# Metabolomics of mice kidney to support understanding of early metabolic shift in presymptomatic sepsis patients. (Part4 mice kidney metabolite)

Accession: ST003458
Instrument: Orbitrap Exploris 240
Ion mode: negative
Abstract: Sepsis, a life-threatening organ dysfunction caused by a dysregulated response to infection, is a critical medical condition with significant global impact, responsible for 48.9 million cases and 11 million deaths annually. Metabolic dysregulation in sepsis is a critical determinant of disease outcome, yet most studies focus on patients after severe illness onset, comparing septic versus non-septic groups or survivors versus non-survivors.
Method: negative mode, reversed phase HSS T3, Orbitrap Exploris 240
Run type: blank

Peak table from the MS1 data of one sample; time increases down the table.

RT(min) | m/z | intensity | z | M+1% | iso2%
5.52 | 361.070 | 4.8e4 | - | - | -
5.52 | 398.163 | 4.7e4 | - | - | -
5.52 | 295.999 | 4.3e4 | - | - | -
5.52 | 370.067 | 3.4e4 | - | - | -
5.52 | 325.064 | 3.3e4 | - | - | -
5.52 | 659.093 | 3.2e4 | - | - | -
5.52 | 260.096 | 3.0e4 | - | - | -
5.52 | 330.992 | 2.7e4 | - | - | -
5.52 | 344.007 | 2.6e4 | - | - | -
5.53 | 557.154 | 1.1e5 | - | - | -
5.53 | 433.133 | 1.1e5 | - | - | -
5.53 | 399.172 | 7.2e4 | - | - | -
5.53 | 272.047 | 7.1e4 | - | - | -
5.53 | 265.023 | 6.3e4 | - | - | -
5.53 | 378.008 | 5.2e4 | - | - | -
5.53 | 367.027 | 4.3e4 | - | - | -
5.53 | 287.088 | 3.8e4 | - | - | -
5.53 | 454.027 | 3.8e4 | - | - | -
5.53 | 448.010 | 3.7e4 | - | - | -
5.53 | 543.970 | 3.5e4 | - | - | -
5.53 | 341.042 | 3.4e4 | - | - | -
5.53 | 590.100 | 2.8e4 | - | - | -
5.53 | 89.941 | 2.8e4 | - | - | -
5.55 | 463.982 | 1.3e5 | - | - | -
5.55 | 431.037 | 1.2e5 | - | - | -
5.55 | 375.003 | 1.1e5 | - | - | -
5.55 | 330.022 | 1.1e5 | - | - | -
5.55 | 355.076 | 9.4e4 | - | - | -
5.55 | 334.961 | 9.1e4 | - | - | -
5.55 | 349.868 | 8.6e4 | - | - | -
5.55 | 434.980 | 6.9e4 | - | - | -
5.55 | 334.035 | 6.6e4 | - | - | -
5.55 | 626.149 | 5.9e4 | - | - | -
5.55 | 339.838 | 5.5e4 | - | - | -
5.55 | 319.993 | 5.1e4 | - | - | -
5.55 | 465.983 | 4.4e4 | - | - | -
5.55 | 609.913 | 4.2e4 | - | - | -
5.55 | 252.997 | 3.3e4 | - | - | -
5.55 | 531.970 | 3.2e4 | - | - | -
5.55 | 580.911 | 3.2e4 | - | - | -
5.56 | 256.955 | 1.2e5 | - | - | -
5.56 | 136.863 | 1.2e5 | - | - | -
5.56 | 134.988 | 6.8e4 | - | - | -
5.56 | 210.950 | 4.3e4 | - | - | -
5.56 | 375.977 | 2.6e4 | - | - | -
5.57 | 168.836 | 1.2e5 | - | - | -
5.57 | 496.790 | 5.9e4 | - | - | -
5.57 | 240.855 | 5.5e4 | - | - | -
5.58 | 465.787 | 8.1e4 | - | - | -
5.58 | 141.913 | 4.1e4 | - | - | -
5.59 | 285.909 | 3.6e4 | - | - | -
5.59 | 169.907 | 3.3e4 | - | - | -
5.60 | 246.965 | 3.6e4 | - | - | -
5.60 | 145.881 | 3.3e4 | - | - | -
5.61 | 199.899 | 8.8e4 | - | - | -
5.61 | 163.941 | 8.1e4 | - | - | -
5.61 | 153.913 | 6.3e4 | - | - | -
5.64 | 265.877 | 2.7e4 | - | - | -
5.64 | 214.880 | 2.6e4 | - | - | -
5.65 | 255.822 | 1.1e5 | - | - | -
5.65 | 275.880 | 5.3e4 | - | - | -
5.67 | 231.871 | 1.1e5 | - | - | -
5.67 | 257.819 | 9.7e4 | - | - | -
5.67 | 317.973 | 3.2e4 | - | - | -
5.70 | 257.913 | 6.5e4 | - | - | -
5.70 | 259.816 | 4.0e4 | - | - | -
5.71 | 227.879 | 2.8e4 | - | - | -
5.71 | 87.925 | 2.4e4 | - | - | -
5.72 | 611.717 | 3.4e4 | - | - | -
5.73 | 185.884 | 4.5e4 | - | - | -
5.73 | 179.842 | 3.5e4 | - | - | -
5.75 | 263.866 | 3.6e4 | - | - | -
5.75 | 408.789 | 2.7e4 | - | - | -
5.75 | 129.056 | 2.6e4 | - | - | -
5.75 | 660.710 | 2.4e4 | - | - | -
5.78 | 453.786 | 6.6e4 | - | - | -
5.78 | 498.785 | 4.8e4 | - | - | -
5.79 | 187.873 | 1.2e5 | - | - | -
5.79 | 119.908 | 1.1e5 | - | - | -
5.79 | 656.715 | 1.1e5 | 1 | 30 | 13
5.79 | 511.793 | 1.0e5 | 1 | 31 | -
5.79 | 213.873 | 9.9e4 | - | - | -
5.79 | 283.856 | 9.9e4 | - | - | -
5.79 | 223.902 | 9.6e4 | - | - | -
5.79 | 133.907 | 9.6e4 | - | - | -
5.79 | 85.947 | 8.2e4 | - | - | -
5.79 | 189.870 | 8.0e4 | - | - | -
5.79 | 101.934 | 5.3e4 | - | - | -
5.79 | 142.914 | 5.1e4 | - | - | -
5.79 | 134.895 | 4.9e4 | - | - | -
5.79 | 163.897 | 4.5e4 | - | - | -
5.79 | 265.890 | 4.3e4 | - | - | -
5.79 | 115.921 | 4.3e4 | - | - | -
5.79 | 275.918 | 3.8e4 | - | - | -
5.79 | 99.926 | 3.7e4 | - | - | -
5.79 | 130.937 | 3.4e4 | - | - | -
5.79 | 210.879 | 3.4e4 | - | - | -
5.79 | 255.861 | 3.2e4 | - | - | -
5.79 | 98.939 | 2.7e4 | - | - | -
5.79 | 237.931 | 2.5e4 | - | - | -
